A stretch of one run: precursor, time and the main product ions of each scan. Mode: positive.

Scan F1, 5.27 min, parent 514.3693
"103.0798","187" | "112.1168","41" | "117.0954","67" | "131.0745","999" | "132.0777","81" | "175.1363","42" | "189.1159","64" | "259.1835","161" | "287.1782","63" | "447.2957","39"

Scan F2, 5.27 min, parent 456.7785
"121.1051","145" | "159.1210","264" | "161.1346","154" | "337.2542","226" | "355.2652","410" | "409.1835","201" | "427.1936","556" | "428.1984","171" | "445.2056","999" | "446.2079","322"

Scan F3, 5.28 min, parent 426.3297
"101.0642","161" | "133.1051","68" | "147.1208","102" | "159.1208","145" | "161.1382","76" | "245.1561","74" | "337.2552","132" | "355.2643","999" | "356.2688","286" | "373.2775","166"

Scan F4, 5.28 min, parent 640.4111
"159.1208","156" | "301.1575","201" | "337.2564","147" | "355.2652","999" | "356.2697","378" | "373.2768","329" | "427.1948","208" | "445.2039","435" | "463.2128","139" | "516.2310","159"

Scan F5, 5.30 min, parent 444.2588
"122.0646","184" | "124.0792","152" | "138.0952","999" | "139.0991","125" | "140.1111","184" | "207.1532","208" | "251.1785","498" | "252.1850","49" | "253.1926","78" | "279.1744","119"

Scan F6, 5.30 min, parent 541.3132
"116.0740","165" | "138.0961","597" | "207.1523","157" | "251.1786","999" | "252.1817","156" | "263.1421","232" | "279.1728","466" | "280.1780","120" | "411.2911","190" | "426.2400","209"

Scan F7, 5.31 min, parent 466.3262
"85.0336","486" | "123.0481","770" | "124.0508","61" | "144.1061","153" | "163.0797","66" | "277.2190","197" | "305.2143","999" | "306.2177","209" | "407.2461","180" | "408.2512","54"

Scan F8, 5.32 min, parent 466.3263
"85.0333","743" | "95.0910","55" | "123.0485","955" | "144.1048","216" | "163.0804","99" | "277.2192","300" | "278.2198","66" | "305.2141","999" | "306.2162","202" | "407.2458","265"

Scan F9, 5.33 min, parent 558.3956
"103.0810","150" | "119.0892","228" | "130.0536","329" | "131.0745","934" | "189.1671","306" | "333.2097","146" | "517.2188","164" | "519.2099","184" | "555.3122","999" | "556.3159","779"

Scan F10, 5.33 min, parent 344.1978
"107.0904","79" | "139.0269","276" | "147.1228","123" | "155.1469","129" | "222.1899","318" | "223.1918","83" | "239.1491","999" | "240.1520","114" | "240.1966","126" | "344.1948","140"

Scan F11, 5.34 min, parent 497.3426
"149.0997","167" | "189.1324","58" | "331.1408","129" | "333.1542","693" | "334.1572","172" | "335.1542","54" | "349.1676","69" | "351.1646","999" | "352.1678","195" | "383.2960","59"

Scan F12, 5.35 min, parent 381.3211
"135.0845","173" | "151.0797","572" | "163.0796","501" | "247.2094","144" | "275.2047","414" | "292.2312","277" | "346.2770","999" | "347.2802","229" | "363.3035","850" | "364.3061","241"

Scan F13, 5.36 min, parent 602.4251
"103.0795","194" | "117.0966","158" | "131.0745","999" | "132.0779","175" | "175.1346","90" | "189.1166","174" | "232.1743","192" | "299.1440","144" | "351.1684","77" | "373.2552","85"

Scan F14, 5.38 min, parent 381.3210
"149.1002","173" | "151.0791","599" | "163.0788","527" | "175.1153","185" | "275.2043","359" | "292.2303","351" | "346.2769","999" | "347.2799","226" | "363.3032","947" | "364.3061","260"

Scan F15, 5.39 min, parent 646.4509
"89.0650","130" | "103.0804","195" | "117.0953","145" | "131.0742","999" | "133.0897","68" | "175.1353","186" | "177.0579","85" | "189.1176","97" | "233.1764","75" | "522.1497","84"

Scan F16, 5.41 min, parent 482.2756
"158.1006","311" | "169.1374","216" | "176.1112","916" | "188.1474","423" | "241.1572","195" | "245.1686","260" | "289.1938","999" | "290.1938","197" | "335.1928","448" | "353.2049","233"

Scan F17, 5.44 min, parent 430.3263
"85.0336","999" | "123.1209","148" | "135.1211","169" | "144.1061","244" | "205.1996","126" | "223.2091","219" | "251.2026","133" | "287.2219","445" | "325.2390","365" | "389.2708","248"

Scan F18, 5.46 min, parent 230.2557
"71.0928","74" | "85.1060","65" | "91.0603","70" | "212.2405","999" | "213.2439","119"

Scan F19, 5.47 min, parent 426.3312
"147.1208","123" | "159.1208","89" | "161.1366","125" | "213.1668","83" | "247.1718","122" | "261.1880","92" | "355.2658","999" | "356.2700","267" | "373.2767","457" | "374.2799","112"

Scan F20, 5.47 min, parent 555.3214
"85.0335","984" | "122.0312","254" | "130.0907","548" | "144.1061","511" | "164.0415","218" | "183.0694","314" | "189.1683","382" | "203.1826","263" | "274.1137","285" | "333.2091","999"

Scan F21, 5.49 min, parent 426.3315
"145.1051","42" | "147.1206","45" | "159.1207","47" | "213.1671","70" | "245.1568","77" | "247.1721","44" | "337.2550","52" | "355.2656","999" | "356.2692","275" | "373.2762","139"

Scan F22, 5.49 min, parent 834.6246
"355.2658","839" | "356.2691","222" | "373.2761","999" | "374.2795","280" | "375.2824","39" | "391.2871","102" | "426.3237","376" | "427.3264","105" | "431.2781","35" | "817.5831","39"

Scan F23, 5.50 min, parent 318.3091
"88.0804","104" | "102.0957","82" | "132.1064","28" | "212.2414","41" | "256.2671","999" | "257.2708","149" | "300.2928","63"

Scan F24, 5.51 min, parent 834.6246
"355.2656","950" | "356.2689","256" | "357.2722","33" | "373.2762","999" | "374.2797","275" | "375.2830","38" | "391.2867","96" | "426.3239","337" | "427.3270","90" | "431.2794","38"

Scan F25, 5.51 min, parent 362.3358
"88.0806","61" | "102.0960","57" | "256.2667","999" | "257.2700","155" | "300.2930","27" | "344.3185","74"

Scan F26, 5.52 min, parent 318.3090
"70.0693","25" | "88.0808","126" | "102.0952","84" | "150.1169","25" | "212.2411","134" | "213.2424","34" | "256.2667","999" | "257.2703","211" | "300.2929","71"

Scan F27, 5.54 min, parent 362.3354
"88.0808","77" | "102.0961","77" | "132.1058","45" | "212.2413","40" | "256.2669","999" | "257.2712","173" | "258.2728","27" | "300.2936","257" | "301.2957","46" | "344.3192","73"

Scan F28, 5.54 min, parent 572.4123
"103.0797","159" | "117.0958","111" | "131.0747","999" | "132.0783","65" | "175.1373","76" | "189.1161","88" | "233.1797","33" | "247.1590","47" | "355.2644","32" | "505.3413","39"

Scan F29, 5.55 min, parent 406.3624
"132.1060","105" | "212.2402","72" | "256.2668","340" | "257.2703","73" | "300.2924","999" | "301.2956","224" | "335.2404","61" | "344.3189","481" | "345.3210","102" | "353.2483","128"

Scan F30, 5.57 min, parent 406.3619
"102.0961","26" | "146.1204","27" | "212.2402","27" | "256.2670","999" | "257.2689","157" | "300.2924","232" | "301.2982","51" | "344.3186","138" | "345.3254","37" | "388.3471","93"

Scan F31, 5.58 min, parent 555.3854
"103.0801","174" | "117.0954","80" | "120.0865","85" | "130.0535","72" | "131.0750","999" | "166.0918","95" | "175.1356","109" | "213.1676","81" | "455.3159","243" | "456.3116","76"

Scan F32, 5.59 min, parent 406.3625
"88.0810","67" | "102.0954","47" | "256.2670","999" | "257.2698","197" | "300.2925","20" | "388.3437","102"

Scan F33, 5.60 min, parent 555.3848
"85.0334","75" | "103.0799","227" | "117.0953","88" | "122.0308","50" | "130.0532","160" | "131.0746","999" | "132.0783","108" | "147.1208","95" | "335.2259","60" | "455.3177","210"

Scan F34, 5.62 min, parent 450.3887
"88.0797","30" | "102.0961","40" | "256.2668","999" | "257.2702","230" | "300.2919","335" | "301.2952","60" | "388.3455","94" | "389.3472","40" | "432.3704","143" | "433.3734","40"

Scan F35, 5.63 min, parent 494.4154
"149.0992","216" | "256.2660","999" | "257.2706","183" | "300.2923","493" | "301.2938","92" | "344.3185","469" | "345.3203","96" | "388.3446","338" | "432.3708","143" | "476.3970","216"

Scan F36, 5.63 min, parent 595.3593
"124.0798","59" | "180.1057","999" | "181.1087","114" | "303.1730","573" | "304.1769","105" | "343.1667","83" | "344.1739","67" | "345.1798","28" | "462.2664","42" | "468.2502","62"

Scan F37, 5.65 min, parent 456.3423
"85.0332","999" | "121.1054","312" | "135.1210","319" | "144.1070","308" | "147.1207","177" | "259.2089","185" | "277.2189","736" | "278.2228","165" | "361.2415","173" | "379.2505","234"

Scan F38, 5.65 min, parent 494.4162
"149.1002","348" | "189.1317","219" | "256.2670","999" | "257.2707","216" | "300.2931","429" | "344.3171","131" | "388.3442","122" | "419.1917","95" | "432.3702","95" | "476.3968","194"

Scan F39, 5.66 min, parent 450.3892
"256.2666","999" | "257.2710","227" | "300.2952","372" | "339.2722","179" | "411.2004","180" | "412.2040","149" | "429.2155","192" | "430.2130","215" | "432.3665","179" | "448.3678","146"

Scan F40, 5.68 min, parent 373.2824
"133.1044","269" | "135.1207","312" | "147.1214","362" | "159.1202","364" | "161.1350","312" | "333.1538","475" | "335.1689","999" | "353.1802","642" | "355.2647","753" | "357.2781","265"

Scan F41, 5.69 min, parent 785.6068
"133.0886","91" | "275.2091","78" | "327.2693","118" | "355.2655","101" | "357.2819","999" | "358.2829","303" | "373.2746","272" | "374.2831","56" | "391.2912","70" | "783.5088","83"

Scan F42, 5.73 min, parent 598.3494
"146.0642","218" | "162.0589","999" | "163.0623","88" | "180.1060","97" | "190.0536","464" | "208.0643","677" | "209.0666","118" | "337.2542","77" | "355.2638","98" | "462.2691","120"

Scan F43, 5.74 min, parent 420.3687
"69.0506","999" | "95.0900","314" | "109.1062","282" | "135.1194","299" | "163.1515","532" | "180.1786","450" | "226.1807","480" | "231.1544","915" | "312.3271","276" | "403.3330","698"

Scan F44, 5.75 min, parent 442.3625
"85.0333","999" | "86.0358","58" | "95.0913","77" | "97.1058","61" | "109.1053","61" | "121.1046","54" | "144.1063","233" | "147.1207","47" | "149.1373","44" | "263.2397","69"

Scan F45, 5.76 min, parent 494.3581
"85.0334","482" | "123.0483","789" | "144.1064","171" | "149.1000","117" | "305.2499","185" | "333.2452","999" | "334.2480","282" | "411.1997","108" | "435.2748","210" | "456.1496","140"

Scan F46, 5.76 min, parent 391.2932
"133.1057","371" | "147.1208","489" | "159.1209","536" | "161.1362","362" | "201.1673","317" | "215.1826","304" | "309.2606","381" | "327.2719","545" | "337.2562","355" | "355.2654","999"

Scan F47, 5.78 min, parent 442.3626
"83.0912","67" | "85.0332","999" | "86.0366","65" | "95.0910","89" | "109.1054","71" | "135.1223","77" | "144.1062","157" | "147.1206","78" | "149.0999","133" | "369.2814","124"

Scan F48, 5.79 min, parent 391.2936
"133.1059","325" | "135.1208","389" | "145.1044","268" | "147.1202","335" | "159.1206","738" | "161.1367","426" | "199.1525","288" | "337.2545","256" | "355.2668","999" | "356.2673","409"

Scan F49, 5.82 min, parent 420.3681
"69.0504","999" | "95.0912","307" | "109.1035","268" | "149.0995","328" | "161.1005","270" | "161.1354","293" | "335.2965","285" | "403.2971","343" | "403.3323","491" | "418.3930","362"

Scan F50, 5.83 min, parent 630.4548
"103.0799","202" | "117.0974","155" | "131.0744","999" | "132.0776","78" | "162.0597","85" | "175.1375","211" | "189.1162","192" | "233.1762","51" | "279.2401","62" | "355.2633","67"

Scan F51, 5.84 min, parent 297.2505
"81.0746","369" | "91.0590","260" | "93.0736","396" | "95.0903","999" | "107.0893","388" | "109.1056","446" | "121.1052","362" | "133.1054","247" | "135.1220","305" | "279.2336","302"

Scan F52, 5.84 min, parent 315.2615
"81.0750","703" | "93.0751","376" | "95.0903","999" | "107.0901","385" | "109.1053","718" | "121.1054","464" | "135.1216","401" | "161.1360","309" | "261.2244","360" | "279.2364","320"

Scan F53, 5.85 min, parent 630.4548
"103.0796","104" | "117.0949","81" | "131.0745","999" | "132.0780","67" | "175.1367","83" | "189.1160","113" | "247.1564","48" | "261.2255","48" | "279.2352","185" | "297.2443","38"

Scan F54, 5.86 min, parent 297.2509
"79.0595","292" | "81.0753","582" | "93.0745","410" | "95.0900","999" | "107.0899","458" | "109.1055","569" | "121.1045","288" | "131.0889","242" | "133.1044","261" | "135.1214","285"

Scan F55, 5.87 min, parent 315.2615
"81.0745","877" | "93.0745","527" | "95.0902","999" | "107.0901","513" | "109.1058","969" | "121.1055","585" | "123.1210","395" | "135.1206","590" | "147.1219","426" | "261.2240","399"

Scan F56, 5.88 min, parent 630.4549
"103.0795","161" | "117.0956","82" | "131.0744","999" | "132.0773","70" | "175.1369","80" | "189.1157","96" | "233.1771","20" | "247.1580","45" | "305.1992","21" | "563.3793","31"

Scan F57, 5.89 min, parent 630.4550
"103.0796","177" | "117.0954","72" | "131.0743","999" | "132.0774","64" | "175.1364","49" | "189.1155","103" | "233.1798","26" | "247.1565","39" | "563.3766","35"

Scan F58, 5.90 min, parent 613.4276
"103.0792","133" | "117.0961","131" | "131.0740","999" | "132.0778","67" | "175.1372","99" | "189.1136","55" | "337.2492","65" | "462.2650","112" | "463.2738","52" | "480.2863","53"

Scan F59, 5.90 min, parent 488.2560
"391.1768","127" | "409.1846","431" | "410.1910","144" | "411.1994","994" | "412.2023","375" | "427.1967","174" | "429.2118","999" | "430.2151","352" | "447.2232","453" | "448.2250","134"

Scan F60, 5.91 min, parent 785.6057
"309.2592","83" | "339.2728","165" | "355.2655","204" | "356.2708","63" | "357.2818","999" | "358.2861","290" | "373.2752","325" | "374.2799","117" | "375.2902","102" | "391.2869","158"

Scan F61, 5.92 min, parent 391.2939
"145.1050","561" | "147.1207","171" | "149.1362","231" | "199.1519","228" | "201.1676","175" | "215.1836","208" | "309.2606","999" | "310.2647","247" | "337.2549","244" | "355.2660","578"

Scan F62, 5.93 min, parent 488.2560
"355.1741","198" | "373.1849","178" | "409.1862","168" | "411.1986","304" | "427.1945","329" | "429.2108","372" | "445.2048","999" | "446.2101","346" | "463.2163","641" | "464.2169","198"

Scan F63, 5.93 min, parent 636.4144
"157.1008","104" | "254.1150","75" | "299.1424","66" | "309.2577","91" | "320.1338","217" | "373.2804","76" | "524.3142","65" | "563.3766","999" | "564.3796","234" | "617.1487","76"

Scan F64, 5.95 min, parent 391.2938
"145.1048","558" | "147.1207","179" | "149.1363","219" | "199.1519","225" | "201.1672","168" | "215.1826","201" | "309.2603","999" | "310.2632","240" | "337.2546","269" | "355.2655","544"

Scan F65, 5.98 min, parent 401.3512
"109.1059","382" | "121.1050","335" | "133.1044","377" | "135.1215","510" | "147.1203","529" | "161.1367","578" | "175.1521","373" | "201.1665","361" | "365.3234","467" | "383.3329","999"

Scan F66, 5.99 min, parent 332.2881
"95.0907","281" | "107.0895","309" | "109.1055","274" | "121.1059","218" | "125.1004","127" | "135.1207","999" | "136.1246","120" | "153.1313","280" | "191.1835","122" | "209.1929","196"

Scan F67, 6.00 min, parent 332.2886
"95.0908","272" | "97.0694","126" | "107.0902","341" | "109.1061","193" | "121.1048","152" | "135.1207","999" | "149.1359","137" | "153.1314","334" | "191.1836","154" | "209.1935","140"

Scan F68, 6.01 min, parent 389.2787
"133.1065","301" | "145.1055","663" | "147.1205","999" | "199.1522","337" | "213.1671","347" | "215.1839","290" | "309.2604","731" | "325.2561","979" | "353.2496","256" | "355.2662","394"

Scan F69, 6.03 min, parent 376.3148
"95.0902","176" | "107.0899","235" | "109.1058","190" | "121.1052","142" | "135.1210","999" | "136.1248","144" | "149.1357","156" | "151.1004","213" | "153.1311","316" | "191.1830","123"

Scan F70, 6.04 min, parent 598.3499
"146.0640","83" | "162.0591","919" | "163.0616","76" | "190.0534","448" | "208.0642","999" | "209.0670","98" | "337.2554","86" | "355.2669","501" | "356.2708","152" | "462.2696","69"

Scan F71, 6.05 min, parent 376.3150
"93.0751","115" | "95.0901","193" | "107.0896","275" | "109.1060","185" | "121.1049","211" | "135.1209","999" | "149.1367","128" | "151.1008","150" | "153.1311","228" | "191.1832","163"

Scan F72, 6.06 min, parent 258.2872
"105.0748","151" | "159.0302","258" | "167.0776","107" | "169.0554","96" | "183.0719","111" | "195.0718","217" | "200.0563","234" | "228.0508","546" | "240.2719","999" | "241.2753","206"

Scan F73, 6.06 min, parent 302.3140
"70.0700","118" | "88.0800","419" | "91.0575","108" | "102.0962","135" | "106.0909","652" | "113.9689","207" | "240.2699","227" | "258.2791","134" | "284.2973","999" | "285.2988","282"

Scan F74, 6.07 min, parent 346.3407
"88.0811","84" | "102.0958","78" | "240.2720","30" | "284.2982","999" | "285.3011","213" | "286.3052","24" | "328.3239","84"

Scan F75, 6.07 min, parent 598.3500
"146.0640","441" | "162.0589","974" | "163.0620","115" | "190.0539","646" | "208.0640","999" | "209.0672","118" | "337.2566","122" | "355.2653","768" | "356.2672","226" | "462.2715","95"

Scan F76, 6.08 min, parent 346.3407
"88.0804","126" | "102.0954","96" | "132.1048","21" | "162.0578","33" | "236.0023","22" | "240.2712","32" | "284.2980","999" | "285.3011","204" | "328.3253","68"

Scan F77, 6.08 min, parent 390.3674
"88.0802","50" | "102.0967","53" | "240.2724","26" | "284.2977","999" | "285.3019","212" | "328.3254","30" | "372.3491","71" | "373.3515","21"

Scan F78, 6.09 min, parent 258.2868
"81.0776","52" | "150.9836","44" | "169.0371","58" | "228.0537","95" | "240.2714","215" | "258.2832","999"

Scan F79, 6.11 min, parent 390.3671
"88.0808","39" | "102.0960","39" | "126.0254","27" | "146.1224","41" | "240.2715","26" | "284.2986","999" | "285.3002","201" | "328.3256","267" | "329.3283","65" | "372.3524","72"

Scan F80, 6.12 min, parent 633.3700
"117.0955","999" | "130.0882","533" | "131.0740","841" | "135.0809","224" | "135.1202","295" | "145.1053","242" | "233.1804","256" | "274.1149","265" | "563.3778","909" | "618.2600","356"

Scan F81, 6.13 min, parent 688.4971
"103.0797","114" | "115.0803","24" | "117.0949","149" | "131.0742","999" | "132.0782","76" | "175.1375","102" | "189.1163","104" | "233.1784","31" | "247.1577","64" | "621.4227","40"

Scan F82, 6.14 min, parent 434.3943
"88.0801","39" | "102.0958","37" | "284.2978","999" | "285.3016","190" | "286.3040","21" | "328.3223","41" | "372.3546","30" | "416.3755","101" | "417.3772","27"

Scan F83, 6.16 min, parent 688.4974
"103.0800","160" | "117.0957","110" | "131.0745","999" | "132.0780","85" | "175.1371","80" | "189.1162","115" | "233.1789","30" | "247.1575","57" | "621.4206","27" | "671.4575","29"

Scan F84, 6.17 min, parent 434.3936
"88.0803","36" | "102.0968","22" | "135.1214","24" | "240.2371","29" | "240.2735","23" | "284.2979","999" | "285.3012","210" | "286.3053","21" | "416.3759","118" | "417.3810","37"

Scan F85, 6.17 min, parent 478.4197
"158.1002","107" | "271.1831","265" | "284.2978","869" | "285.3022","157" | "328.3239","322" | "329.3265","80" | "416.3753","84" | "449.2605","69" | "460.4019","119" | "478.4125","999"

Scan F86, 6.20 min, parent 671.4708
"103.0797","143" | "117.0957","193" | "131.0745","999" | "132.0789","84" | "175.1362","140" | "189.1163","71" | "233.1780","52" | "453.2505","30" | "529.2755","35"

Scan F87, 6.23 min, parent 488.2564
"409.1877","211" | "411.1998","965" | "412.2039","276" | "425.1798","56" | "427.1963","317" | "428.2002","96" | "429.2098","999" | "430.2141","271" | "431.2153","61" | "447.2204","92"

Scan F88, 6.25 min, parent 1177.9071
"339.2707","46" | "357.2817","999" | "358.2849","260" | "359.2882","32" | "375.2921","190" | "376.2957","49" | "393.3028","21" | "767.5833","26" | "785.5941","133" | "786.5975","71"

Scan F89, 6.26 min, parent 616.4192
"339.2711","76" | "357.2814","999" | "358.2857","263" | "411.2003","368" | "412.2025","97" | "429.2107","485" | "430.2130","123" | "445.2064","186" | "447.2174","76" | "463.2167","59"

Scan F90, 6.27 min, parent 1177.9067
"339.2713","52" | "357.2812","999" | "358.2847","283" | "359.2888","39" | "373.2727","25" | "375.2920","205" | "376.2961","54" | "785.5951","110" | "786.5994","54"

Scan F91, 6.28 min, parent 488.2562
"409.1857","281" | "411.1995","983" | "412.2014","223" | "425.1808","212" | "427.1975","357" | "429.2108","999" | "430.2144","332" | "445.2051","477" | "446.2092","183" | "447.2204","149"

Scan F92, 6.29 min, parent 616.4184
"357.2814","999" | "358.2870","238" | "411.1977","368" | "412.2060","120" | "429.2098","432" | "430.2199","120" | "445.2044","260" | "446.2139","94" | "447.2242","99" | "540.0101","117"

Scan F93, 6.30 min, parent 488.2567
"407.1685","120" | "409.1863","296" | "411.1999","861" | "412.2052","256" | "427.1923","354" | "428.1993","173" | "429.2099","999" | "430.2133","376" | "445.2038","244" | "447.2158","142"

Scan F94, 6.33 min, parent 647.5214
"95.0903","55" | "109.1060","61" | "123.1205","70" | "137.1358","47" | "243.2134","55" | "261.2255","191" | "279.2348","999" | "280.2388","189" | "297.2461","288" | "298.2466","67"

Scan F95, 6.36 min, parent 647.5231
"95.0894","56" | "109.1050","84" | "137.1361","38" | "179.1435","35" | "243.2142","58" | "261.2245","210" | "279.2349","999" | "280.2385","168" | "297.2454","238" | "298.2484","70"

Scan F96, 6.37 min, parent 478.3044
"149.1002","435" | "151.0810","69" | "175.1169","66" | "189.1311","188" | "240.2744","65" | "266.0368","66" | "306.2809","999" | "307.2820","176" | "337.2766","121" | "475.3242","94"

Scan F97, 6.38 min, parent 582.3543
"146.0641","999" | "147.0668","97" | "174.0586","687" | "175.0617","66" | "192.0693","923" | "193.0723","114" | "245.1553","57" | "337.2575","28" | "355.2661","775" | "356.2694","238"

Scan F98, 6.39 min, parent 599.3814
"146.0638","523" | "147.0673","44" | "174.0587","489" | "175.0608","60" | "192.0693","999" | "193.0729","113" | "337.2585","76" | "355.2660","706" | "356.2684","186" | "462.2671","44"

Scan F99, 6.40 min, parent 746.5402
"103.0790","76" | "117.0954","170" | "131.0743","999" | "132.0773","57" | "175.1357","130" | "189.1168","135" | "233.1780","42" | "247.1575","64" | "305.1969","49" | "746.5306","78"

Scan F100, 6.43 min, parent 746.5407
"103.0802","113" | "117.0952","108" | "131.0745","999" | "132.0773","52" | "175.1362","94" | "189.1163","128" | "233.1783","26" | "247.1556","80" | "305.1997","31" | "679.4597","28"

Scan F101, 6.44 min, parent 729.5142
"89.0655","25" | "103.0807","141" | "117.0959","193" | "118.0998","25" | "131.0742","999" | "132.0789","93" | "133.0917","39" | "175.1365","156" | "189.1149","60" | "233.1731","57"

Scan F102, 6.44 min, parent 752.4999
"131.0725","105" | "679.4608","999" | "680.4639","316" | "681.4639","105" | "711.9601","699" | "713.9545","126"

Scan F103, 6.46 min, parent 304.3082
"91.0590","947" | "92.0635","75" | "212.2407","999" | "213.2440","155"

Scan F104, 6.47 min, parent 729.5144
"103.0797","204" | "115.0784","45" | "117.0952","173" | "131.0746","999" | "132.0772","77" | "133.0898","37" | "175.1374","148" | "189.1140","70" | "233.1772","46" | "727.3687","35"

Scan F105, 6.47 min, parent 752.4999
"131.0767","222" | "679.4610","976" | "680.4632","304" | "711.9572","999" | "712.9474","135" | "713.9497","281"

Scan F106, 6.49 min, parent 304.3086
"91.0592","941" | "92.0627","105" | "212.2411","999" | "213.2441","140"

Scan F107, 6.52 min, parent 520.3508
"86.1014","45" | "104.1115","223" | "125.0042","51" | "184.0772","999" | "185.0803","56" | "258.1133","30" | "337.2767","31" | "502.3297","37"

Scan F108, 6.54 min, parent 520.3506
"86.1012","46" | "104.1115","254" | "125.0042","76" | "184.0771","999" | "185.0806","60" | "258.1134","29" | "337.2755","30" | "502.3302","41"

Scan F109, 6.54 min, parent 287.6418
"125.0036","383" | "184.0778","462" | "188.9307","194" | "196.9327","320" | "214.9449","689" | "237.9964","387" | "240.1015","214" | "252.9580","216" | "256.0063","999" | "274.0177","277"

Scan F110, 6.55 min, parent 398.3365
"85.0330","220" | "115.9642","96" | "121.1048","39" | "133.9741","50" | "161.1366","52" | "311.3024","65" | "336.3300","42" | "379.3162","999" | "380.3207","278" | "381.3135","74"

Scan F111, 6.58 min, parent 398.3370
"85.0305","42" | "115.9628","29" | "133.9724","52" | "311.2973","81" | "336.3261","29" | "338.3473","30" | "379.3169","999" | "380.3188","276" | "381.3170","68" | "396.3127","30"

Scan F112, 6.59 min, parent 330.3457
"70.0707","164" | "88.0803","459" | "102.0958","253" | "106.0910","525" | "107.0929","73" | "226.8940","107" | "268.3026","144" | "286.3160","159" | "312.3277","999" | "313.3308","230"

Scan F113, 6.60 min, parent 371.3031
"95.0896","107" | "109.1074","85" | "121.1061","91" | "147.1201","93" | "161.1376","101" | "268.3037","119" | "312.3282","999" | "324.3283","211" | "328.1698","77" | "356.3552","90"

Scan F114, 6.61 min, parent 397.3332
"115.9641","35" | "123.1198","24" | "296.2977","226" | "297.3014","71" | "321.3304","51" | "329.2045","62" | "379.3177","999" | "380.3185","308" | "381.3225","84" | "397.3276","133"

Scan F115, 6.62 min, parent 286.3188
"71.0895","69" | "95.0900","53" | "125.0047","88" | "149.1024","54" | "164.0038","56" | "226.8988","112" | "233.0840","429" | "256.0070","75" | "268.3043","999" | "269.3058","192"

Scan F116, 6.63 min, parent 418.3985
"88.0806","56" | "102.0954","37" | "268.2667","23" | "312.3292","999" | "313.3323","264" | "314.3359","21" | "400.3809","75" | "401.3823","27"

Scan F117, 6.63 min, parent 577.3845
"97.0697","164" | "109.0689","177" | "141.0224","480" | "257.1935","265" | "271.2075","179" | "365.3206","111" | "383.3330","999" | "384.3360","331" | "401.3448","304" | "402.3472","113"

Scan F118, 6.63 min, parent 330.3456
"85.1054","157" | "88.0802","555" | "102.0949","223" | "106.0904","566" | "136.9572","144" | "226.8956","244" | "268.3016","495" | "286.3100","231" | "312.3286","999" | "313.3310","360"

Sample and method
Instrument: impact
Method: LC-MS C18 positive ESI, maXis Impact
Run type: pooled QC
Keywords: Chagas, fecal, Trypanosoma cruzi
